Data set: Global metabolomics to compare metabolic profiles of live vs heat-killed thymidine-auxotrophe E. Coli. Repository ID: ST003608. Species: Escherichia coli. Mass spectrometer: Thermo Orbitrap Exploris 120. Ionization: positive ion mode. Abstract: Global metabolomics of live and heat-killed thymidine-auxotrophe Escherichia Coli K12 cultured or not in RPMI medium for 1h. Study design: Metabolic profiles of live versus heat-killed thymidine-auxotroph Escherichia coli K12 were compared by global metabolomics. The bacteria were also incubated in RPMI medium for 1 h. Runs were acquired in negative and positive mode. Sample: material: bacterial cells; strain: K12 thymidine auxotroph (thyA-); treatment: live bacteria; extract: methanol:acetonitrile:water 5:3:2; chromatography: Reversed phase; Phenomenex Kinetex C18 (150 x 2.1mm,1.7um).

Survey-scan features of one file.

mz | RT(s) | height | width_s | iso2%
167.070 | 261 | 3.4e4 | 3 | -
145.930 | 261 | 3.3e4 | 2 | -
119.536 | 261 | 8.3e5 | 2 | -
91.028 | 261 | 1.1e5 | 10 | -
281.248 | 261 | 5.0e4 | 28 | -
121.534 | 261 | 3.8e4 | 15 | -
249.939 | 261 | 3.6e4 | 8 | -
88.004 | 261 | 3.5e4 | 1 | -
99.015 | 261 | 6.0e4 | 3 | -
185.985 | 261 | 5.7e4 | 4 | -
386.874 | 261 | 5.4e4 | 15 | -
226.954 | 261 | 3.8e4 | 8 | -
186.956 | 262 | 1.1e6 | 4 | -
119.029 | 262 | 1.2e5 | 5 | -
115.076 | 262 | 7.1e4 | 14 | -
119.536 | 262 | 7.0e5 | 2 | -
102.509 | 262 | 4.8e4 | 6 | -
77.999 | 262 | 1.1e6 | 14 | -
83.039 | 262 | 4.6e4 | 7 | -
82.065 | 262 | 3.9e4 | 4 | -
68.993 | 262 | 6.3e5 | 2 | -
87.505 | 262 | 3.4e4 | 4 | -
172.996 | 262 | 3.3e4 | 9 | -
109.023 | 263 | 9.2e5 | 4 | -
81.521 | 263 | 7.4e5 | 5 | -
141.114 | 263 | 6.0e5 | 2 | -
158.003 | 263 | 4.0e5 | 13 | -
112.520 | 263 | 1.3e5 | 1 | -
247.468 | 263 | 5.8e4 | 3 | -
254.949 | 263 | 3.7e4 | 8 | -
102.034 | 263 | 9.8e5 | 2 | -
394.788 | 263 | 3.5e4 | 5 | -
91.505 | 263 | 2.3e5 | 10 | -
120.536 | 263 | 7.3e4 | 4 | -
143.959 | 264 | 7.1e4 | 4 | -
71.029 | 264 | 3.5e4 | 2 | -
252.973 | 264 | 3.3e4 | 9 | -
98.016 | 264 | 1.0e5 | 14 | -
112.520 | 264 | 1.0e5 | 2 | -
118.528 | 264 | 9.5e5 | 3 | -
202.012 | 264 | 4.6e4 | 3 | -
103.051 | 264 | 3.8e4 | 6 | -
174.957 | 264 | 3.7e4 | 3 | -
220.443 | 264 | 3.5e4 | 7 | -
112.018 | 264 | 1.2e6 | 2 | -
82.537 | 264 | 4.9e5 | 13 | -
119.536 | 265 | 7.1e5 | 3 | -
182.980 | 265 | 4.0e4 | 11 | -
141.955 | 265 | 3.4e4 | 7 | -
186.956 | 265 | 9.5e5 | 2 | -
102.034 | 265 | 9.4e5 | 2 | -
184.986 | 265 | 5.3e5 | 1 | -
110.018 | 265 | 1.3e5 | 6 | -
133.975 | 265 | 5.1e4 | 2 | -
481.725 | 265 | 3.6e4 | 7 | -
169.122 | 265 | 3.5e4 | 12 | -
78.500 | 265 | 3.3e4 | 2 | -
185.985 | 265 | 4.6e4 | 3 | -
172.991 | 265 | 3.9e4 | 2 | -
100.510 | 265 | 1.0e6 | 1 | -
119.536 | 265 | 6.9e5 | 4 | -
199.988 | 265 | 4.9e5 | 15 | -
202.011 | 266 | 5.2e4 | 1 | -
89.003 | 266 | 3.7e4 | 2 | -
118.528 | 266 | 8.5e5 | 3 | -
102.034 | 266 | 7.9e5 | 7 | -
184.985 | 266 | 4.5e5 | 1 | -
185.985 | 266 | 5.6e4 | 1 | -
170.488 | 266 | 5.5e4 | 4 | -
182.990 | 266 | 3.4e4 | 2 | -
100.510 | 266 | 9.9e5 | 3 | -
87.004 | 267 | 9.8e5 | 3 | -
90.507 | 267 | 6.2e5 | 5 | -
143.959 | 267 | 7.3e4 | 3 | -
120.037 | 267 | 7.1e4 | 3 | -
182.990 | 267 | 4.0e4 | 3 | -
112.018 | 267 | 9.9e5 | 1 | -
156.991 | 267 | 1.8e5 | 6 | -
161.970 | 267 | 6.3e4 | 3 | -
101.012 | 268 | 5.7e4 | 3 | -
202.011 | 268 | 3.3e4 | 3 | -
112.018 | 268 | 9.6e5 | 3 | -
171.993 | 268 | 4.6e5 | 5 | -
185.984 | 268 | 4.1e4 | 2 | -
100.014 | 268 | 1.6e5 | 8 | -
105.520 | 268 | 8.1e4 | 13 | -
71.029 | 269 | 3.3e4 | 4 | -
119.536 | 269 | 5.3e5 | 1 | -
112.520 | 269 | 9.9e4 | 4 | -
101.011 | 269 | 6.1e4 | 3 | -
78.500 | 269 | 4.4e4 | 7 | -
87.505 | 269 | 3.5e4 | 13 | -
186.956 | 270 | 8.2e5 | 3 | -
68.993 | 270 | 5.9e5 | 5 | -
195.993 | 270 | 3.2e5 | 11 | -
184.986 | 270 | 4.5e5 | 3 | -
161.969 | 270 | 6.0e4 | 1 | -
202.078 | 270 | 1.0e6 | 9 | -
131.974 | 270 | 8.8e5 | 4 | -
176.972 | 270 | 5.4e5 | 13 | -
